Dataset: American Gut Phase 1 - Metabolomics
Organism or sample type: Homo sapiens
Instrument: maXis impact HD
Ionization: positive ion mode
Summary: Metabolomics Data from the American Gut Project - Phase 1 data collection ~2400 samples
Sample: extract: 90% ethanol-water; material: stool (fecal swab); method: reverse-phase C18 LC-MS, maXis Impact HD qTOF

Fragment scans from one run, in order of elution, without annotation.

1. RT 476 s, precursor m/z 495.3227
minor [<5%]	81.028	89.060	95.082	108.096	137.133	188.104	200.093	254.162	312.298	407.760	417.816	493.364
major [>25%]	311.294	495.324

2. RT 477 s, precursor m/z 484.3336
moderate [5-25%]	95.016	115.112	145.078	159.112	175.152	221.140	255.151	268.262	290.699	312.327	421.250	481.548
major [>25%]	311.292	312.299

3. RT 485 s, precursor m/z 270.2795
minor [<5%]	128.057	249.130
moderate [5-25%]	84.082	85.101	111.081	197.124	224.104	227.141	255.082
major [>25%]	270.276

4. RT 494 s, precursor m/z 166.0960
minor [<5%]	148.087
moderate [5-25%]	84.043	125.076	149.090
major [>25%]	124.085	166.096

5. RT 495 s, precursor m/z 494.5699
minor [<5%]	111.116	117.089	123.115	158.120	167.069	243.290	289.169	350.255	350.781	476.882	492.270	492.383
moderate [5-25%]	98.983
major [>25%]	494.566

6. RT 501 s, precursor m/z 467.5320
minor [<5%]	135.115	155.005
moderate [5-25%]	89.055	114.078	211.107	227.039	312.149	372.794	404.343	407.239	427.312	464.304
major [>25%]	467.538

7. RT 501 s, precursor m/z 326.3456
moderate [5-25%]	88.076	89.060	121.100	133.082	182.087	261.228	284.288	285.292	324.294
major [>25%]	326.341

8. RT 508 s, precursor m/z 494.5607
minor [<5%]	85.101	98.982	117.087	143.817	242.282	352.293	362.165	391.197	415.235	435.379	480.399	492.521	492.557
major [>25%]	494.566

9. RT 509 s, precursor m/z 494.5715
minor [<5%]	83.087	97.102	167.180	211.113	225.093	267.172	268.184	282.286	311.299	340.045	435.341	436.371	450.350
major [>25%]	494.566

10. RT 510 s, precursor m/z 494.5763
major [>25%]	98.982	116.994	183.215	199.053	241.099	247.057	284.812	380.921	422.357	435.357	459.209	491.825	492.535	493.026

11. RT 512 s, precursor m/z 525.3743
minor [<5%]	87.042	95.090	138.060	142.937	196.102	259.085	289.161	345.187	346.208	360.339	522.656
major [>25%]	522.596	523.601	525.374

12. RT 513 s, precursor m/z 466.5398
minor [<5%]	89.055	102.063	126.019	139.073	208.063	323.172	324.272	376.066	403.242	438.259
moderate [5-25%]	242.284	320.118	447.399
major [>25%]	466.535

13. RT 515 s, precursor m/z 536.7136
moderate [5-25%]	109.099	117.087	198.909	244.156	268.005	281.301	283.276	299.312	305.837	311.337	365.180	518.407	534.610
major [>25%]	282.277

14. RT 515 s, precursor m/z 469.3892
minor [<5%]	119.085	239.147
moderate [5-25%]	184.109	239.112	299.249	361.315	467.270	467.354
major [>25%]	466.537	467.535	469.386

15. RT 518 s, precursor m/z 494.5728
minor [<5%]	169.184	170.153	214.265	247.059	284.817	334.353	375.167	391.192	398.270	453.333	475.401	492.122	492.560
major [>25%]	494.567

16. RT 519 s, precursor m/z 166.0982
moderate [5-25%]	125.084	148.085	149.072
major [>25%]	124.087	166.096

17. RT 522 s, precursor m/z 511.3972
minor [<5%]	255.231	496.398	506.995
moderate [5-25%]	162.906	178.942	226.176	256.265	267.207	508.486	509.496	509.543	509.580
major [>25%]	508.583	511.390

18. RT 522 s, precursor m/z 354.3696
minor [<5%]	267.175
moderate [5-25%]	130.123	137.132	197.182	284.292	294.096	309.249	352.357
major [>25%]	354.374

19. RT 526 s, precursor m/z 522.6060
minor [<5%]	118.091	119.080	149.041	208.919	209.153	223.018	273.094	282.280	379.069	461.368	486.406
moderate [5-25%]	190.900	520.582
major [>25%]	522.599

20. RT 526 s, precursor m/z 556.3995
moderate [5-25%]	89.058	108.085	133.082	173.012	215.142	223.058	240.836	255.159	535.520	554.357	554.446
major [>25%]	117.091	175.130	233.172

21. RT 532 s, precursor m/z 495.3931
minor [<5%]	241.963
moderate [5-25%]	268.183	284.806	435.362	457.343	492.547
major [>25%]	98.983	267.173

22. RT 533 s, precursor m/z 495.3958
minor [<5%]	242.284
moderate [5-25%]	267.168	436.355	457.336	493.539
major [>25%]	98.983	435.361

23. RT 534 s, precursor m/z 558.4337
minor [<5%]	75.044
moderate [5-25%]	98.985	117.086	125.085	126.064	223.075
major [>25%]	124.086

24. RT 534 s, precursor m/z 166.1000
minor [<5%]	142.966
moderate [5-25%]	83.061	84.042	123.093	125.116	148.087	149.075	150.069
major [>25%]	124.086

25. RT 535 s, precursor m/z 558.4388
minor [<5%]	287.697
moderate [5-25%]	98.985	117.089	123.090	125.072	126.067
major [>25%]	124.086

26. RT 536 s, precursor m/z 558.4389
minor [<5%]	124.041	175.127	186.124	423.166
moderate [5-25%]	98.981	123.092	125.089	126.071	540.432	555.306
major [>25%]	124.085

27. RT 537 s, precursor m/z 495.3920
minor [<5%]	87.041	454.320
moderate [5-25%]	116.996	267.170	435.359	457.336	492.550
major [>25%]	98.984

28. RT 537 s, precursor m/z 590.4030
moderate [5-25%]	117.092	175.128	186.121	214.006	247.892	284.824	311.313	487.787	505.341	545.377	588.563
major [>25%]	310.308	587.558	590.401

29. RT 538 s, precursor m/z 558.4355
minor [<5%]	83.057	116.994	146.114	191.906	195.128
moderate [5-25%]	98.983	117.093	123.090	125.070	175.132	189.900	556.370
major [>25%]	124.086	126.066

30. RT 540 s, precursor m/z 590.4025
moderate [5-25%]	81.033	117.089	146.115	175.136	186.123	310.299	311.302	497.328	565.746	587.308	587.550	588.406	588.570
major [>25%]	590.400

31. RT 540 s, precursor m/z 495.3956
minor [<5%]	79.945	236.233	284.807
moderate [5-25%]	116.993	267.169	268.177	435.358	436.365	453.325	457.336
major [>25%]	98.983

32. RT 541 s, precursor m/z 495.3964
minor [<5%]	283.170	284.813	493.570
moderate [5-25%]	267.170	435.359	436.366	457.350	492.558
major [>25%]	98.984

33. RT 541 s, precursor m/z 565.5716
moderate [5-25%]	98.985	108.083	146.111	233.177	281.303	283.286	299.302	309.324	311.307	312.316	563.351
major [>25%]	117.091	282.278	310.304

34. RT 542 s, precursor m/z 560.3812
minor [<5%]	126.088	296.295	299.308	354.055	447.159
moderate [5-25%]	98.981	123.086	125.082	126.064	270.280	367.056	556.909
major [>25%]	124.086

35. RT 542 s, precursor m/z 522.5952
minor [<5%]	180.125	208.915	217.118	229.217	242.846	269.189	365.267	431.279
moderate [5-25%]	87.055	190.897	476.146	480.322	520.582
major [>25%]	522.600

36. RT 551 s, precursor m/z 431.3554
minor [<5%]	165.085	168.078	429.277	429.369
moderate [5-25%]	151.072	167.069	267.171	431.352
major [>25%]	98.983

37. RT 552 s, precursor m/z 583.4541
moderate [5-25%]	101.095	117.091	146.059	146.113	175.130	200.039	237.099	282.277	296.213	324.289	580.261	580.576	581.418
major [>25%]	583.457

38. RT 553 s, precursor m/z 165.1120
minor [<5%]	120.078	147.091
moderate [5-25%]	83.058	125.070	148.087	149.080
major [>25%]	124.085	165.112

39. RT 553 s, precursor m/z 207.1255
moderate [5-25%]	83.059	123.114	124.085	148.089	150.070	164.114	167.097	190.081
major [>25%]	165.112	207.122

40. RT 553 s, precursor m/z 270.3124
moderate [5-25%]	85.100	86.055	101.066	123.056	211.037	226.053	230.141
major [>25%]	270.314

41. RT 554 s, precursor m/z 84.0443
minor [<5%]	83.058
major [>25%]	84.044

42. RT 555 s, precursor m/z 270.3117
minor [<5%]	209.193	227.125
moderate [5-25%]	190.089
major [>25%]	270.315

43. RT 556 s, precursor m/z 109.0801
major [>25%]	87.004

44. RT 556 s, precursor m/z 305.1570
minor [<5%]	81.032	162.901	212.234	235.102	265.080	287.109
moderate [5-25%]	91.052	303.137
major [>25%]	305.155

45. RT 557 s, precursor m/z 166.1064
minor [<5%]	84.045
moderate [5-25%]	125.068	125.090
major [>25%]	124.086

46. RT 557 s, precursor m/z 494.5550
moderate [5-25%]	87.044	100.915	109.966	116.993	177.114	271.324	322.220	435.349	454.325	478.494	492.518	492.555
major [>25%]	98.982	267.167

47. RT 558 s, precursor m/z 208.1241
moderate [5-25%]	83.062	125.069	125.087	149.061	150.008	162.101	165.080	166.094
major [>25%]	124.085	148.084	150.066	165.111	168.078	208.125

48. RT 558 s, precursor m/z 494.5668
minor [<5%]	137.134	166.083	187.032	251.145	267.168	284.817	303.338	326.906	413.331	435.362	457.342	492.491
moderate [5-25%]	98.983
major [>25%]	494.565

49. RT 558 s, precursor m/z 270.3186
major [>25%]	92.046	99.118	150.126	181.131	184.897	187.067	213.102	228.141	230.134	231.132	254.160

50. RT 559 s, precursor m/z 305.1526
minor [<5%]	153.087	162.913	182.073	212.232	221.150	227.957	246.158
moderate [5-25%]	187.093	303.102	303.142
major [>25%]	305.157

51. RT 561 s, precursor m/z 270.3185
major [>25%]	85.099	99.113	101.067	158.015	186.053	186.093	186.222	200.118	209.910	210.980	211.049	242.086	254.186

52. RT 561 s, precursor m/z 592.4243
moderate [5-25%]	169.037	195.155	198.913	259.090	271.709	282.278	310.311	311.315	413.269	433.301	589.553	590.406
major [>25%]	589.391	592.423

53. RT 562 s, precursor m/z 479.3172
minor [<5%]	210.070
moderate [5-25%]	81.067	116.992	169.036	240.971	267.175	311.134	435.356	436.363	463.187	476.414	477.501
major [>25%]	98.983	479.324

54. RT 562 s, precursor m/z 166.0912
minor [<5%]	123.849
moderate [5-25%]	84.043	125.070	148.084
major [>25%]	124.085

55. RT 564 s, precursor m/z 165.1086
moderate [5-25%]	83.058	122.074	123.075	125.073	138.096	148.078
major [>25%]	124.085	165.111

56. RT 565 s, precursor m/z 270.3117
moderate [5-25%]	169.104	184.888	187.084	212.138	252.119
major [>25%]	85.100	101.074	124.088	160.107	189.115	227.250	230.146	231.120	255.782

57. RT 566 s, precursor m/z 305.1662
major [>25%]	80.948	91.053	120.082	121.022	168.037	212.236	244.086	264.967	278.153	289.247	297.332	303.142	303.172	303.230

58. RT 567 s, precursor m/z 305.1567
minor [<5%]	205.099
moderate [5-25%]	87.044	91.054	95.089	148.007	212.235	289.126	303.134
major [>25%]	305.155

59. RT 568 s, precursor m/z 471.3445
major [>25%]	84.047	104.990	121.009	134.034	153.096	201.089	207.135	294.162	303.129	411.227	411.329	468.407	468.549	469.346

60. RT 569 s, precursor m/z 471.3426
major [>25%]	114.967	144.137	147.115	169.187	216.913	227.203	229.195	292.978	301.111	303.145	405.952	468.537	468.811	469.383

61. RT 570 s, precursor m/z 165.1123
minor [<5%]	83.058
moderate [5-25%]	95.057	124.050	125.070	147.090	148.085	149.095
major [>25%]	124.085	165.110

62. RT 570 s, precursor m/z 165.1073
minor [<5%]	84.043	122.067	124.057
moderate [5-25%]	83.062	123.091	125.068	149.089	163.097
major [>25%]	124.086

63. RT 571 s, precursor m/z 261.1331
minor [<5%]	119.060	186.124	206.120	217.154	226.114	226.875	258.762
moderate [5-25%]	133.998
major [>25%]	261.130

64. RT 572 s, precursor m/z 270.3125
minor [<5%]	85.099	95.047	97.102	108.041	127.148	183.068	217.146	230.141
moderate [5-25%]	133.101
major [>25%]	270.314

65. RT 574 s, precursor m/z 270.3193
major [>25%]	101.068	210.082	214.082	214.114	230.138	250.965

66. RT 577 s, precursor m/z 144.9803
moderate [5-25%]	85.038	102.071	104.043	123.967	131.959	144.980
major [>25%]	121.964

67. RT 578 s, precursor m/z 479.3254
minor [<5%]	205.166	268.179	278.186	312.142	465.379	476.299	477.424
moderate [5-25%]	135.116	267.173	311.138	331.203	435.357
major [>25%]	98.984	479.322

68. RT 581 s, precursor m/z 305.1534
minor [<5%]	80.945	113.058	151.078	197.024	212.233	303.083	303.129
moderate [5-25%]	87.980	91.050	169.026	263.127
major [>25%]	305.156

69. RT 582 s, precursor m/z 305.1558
minor [<5%]	140.066	151.144	303.241
moderate [5-25%]	102.122	138.903	143.843	168.036	190.018	202.074	212.238	258.047	303.101	303.158
major [>25%]	305.157

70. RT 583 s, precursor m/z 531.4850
moderate [5-25%]	105.000	114.090	133.094	176.163	190.909	226.952	245.188	269.151	322.019	322.965	449.218	513.357	529.375
major [>25%]	531.481

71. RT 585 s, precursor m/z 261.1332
minor [<5%]	149.060	219.145
moderate [5-25%]	162.089	176.088	202.111	217.052
major [>25%]	261.130

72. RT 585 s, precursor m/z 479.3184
minor [<5%]	124.937	151.008	205.081	247.047	316.996	436.361	477.311	477.699
moderate [5-25%]	283.261	311.137	435.359	476.431
major [>25%]	98.983	479.324

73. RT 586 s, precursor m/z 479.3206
minor [<5%]	116.990	118.080	134.015	139.076	216.094	436.375	476.426	477.281
moderate [5-25%]	124.939	267.171	269.176	311.136
major [>25%]	98.982	479.324

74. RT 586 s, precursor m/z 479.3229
minor [<5%]	83.084	151.074	163.081	247.166	274.941	311.164	417.293
moderate [5-25%]	98.982	140.973	267.180	311.131	435.368	476.436
major [>25%]	479.323

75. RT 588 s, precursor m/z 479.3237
minor [<5%]	80.950	90.975	116.995	200.140	222.110	311.134	350.169	359.067	459.811	476.262
moderate [5-25%]	98.983	124.939	476.426
major [>25%]	479.323

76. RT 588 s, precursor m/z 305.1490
moderate [5-25%]	101.069	114.063	155.961	168.033	170.006	194.005	233.108	246.093	259.171
major [>25%]	91.054	112.118	171.994	212.239	302.193

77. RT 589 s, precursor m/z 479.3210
minor [<5%]	178.965	192.181	307.068	311.137	319.132	333.241	344.043	383.697	435.362	476.421	476.446	477.423
moderate [5-25%]	98.983
major [>25%]	479.324

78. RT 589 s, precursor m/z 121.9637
major [>25%]	82.066	121.964

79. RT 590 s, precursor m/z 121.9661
moderate [5-25%]	78.997
major [>25%]	121.965

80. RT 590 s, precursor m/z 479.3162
moderate [5-25%]	142.946	158.961	227.190	476.299
major [>25%]	98.982	124.938	140.076	277.039	302.975	311.132	361.236	435.364	438.971	445.948

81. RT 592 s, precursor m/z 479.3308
minor [<5%]	190.899	256.294	267.169	325.052	352.795	431.348	435.359	476.406	477.323	477.426
moderate [5-25%]	98.983	124.937	311.125
major [>25%]	479.324

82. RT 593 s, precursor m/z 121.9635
major [>25%]	83.059	121.966

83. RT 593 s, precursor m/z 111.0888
minor [<5%]	83.060
major [>25%]	111.090

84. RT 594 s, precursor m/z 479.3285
minor [<5%]	86.102	99.971	189.083	267.174	284.936	306.274	437.363	476.448	477.416	477.506
moderate [5-25%]	98.983	124.937	311.136
major [>25%]	479.324

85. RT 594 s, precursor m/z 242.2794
minor [<5%]	80.951	95.868	99.042	112.125	192.007	196.124	201.138
moderate [5-25%]	85.099	113.089
major [>25%]	242.281

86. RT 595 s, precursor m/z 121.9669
major [>25%]	95.060	121.968

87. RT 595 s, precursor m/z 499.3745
moderate [5-25%]	87.047	133.023	156.985	162.996	226.949	235.036	262.919	298.964	377.194	411.329	497.568
major [>25%]	457.333	496.572	499.373

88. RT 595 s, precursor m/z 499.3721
minor [<5%]	429.995	458.340
moderate [5-25%]	87.043	98.981	133.022	226.949	289.147	382.854	457.341	496.573	496.828	497.226	497.578
major [>25%]	499.370

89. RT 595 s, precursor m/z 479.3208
minor [<5%]	83.059	126.027	169.014	184.884	243.062	267.175	317.842	435.349	477.260
moderate [5-25%]	98.983	124.939	311.135	476.429
major [>25%]	479.324

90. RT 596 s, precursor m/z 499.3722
moderate [5-25%]	111.067	145.084	148.997	155.067	190.056	226.948	233.030	298.970	457.343	496.573	497.240	497.289
major [>25%]	133.022	499.370

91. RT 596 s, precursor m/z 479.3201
minor [<5%]	100.987	124.934	133.086	140.069	152.968	214.136	238.135	332.075	432.307	465.378	476.433
moderate [5-25%]	98.982	477.430
major [>25%]	479.323
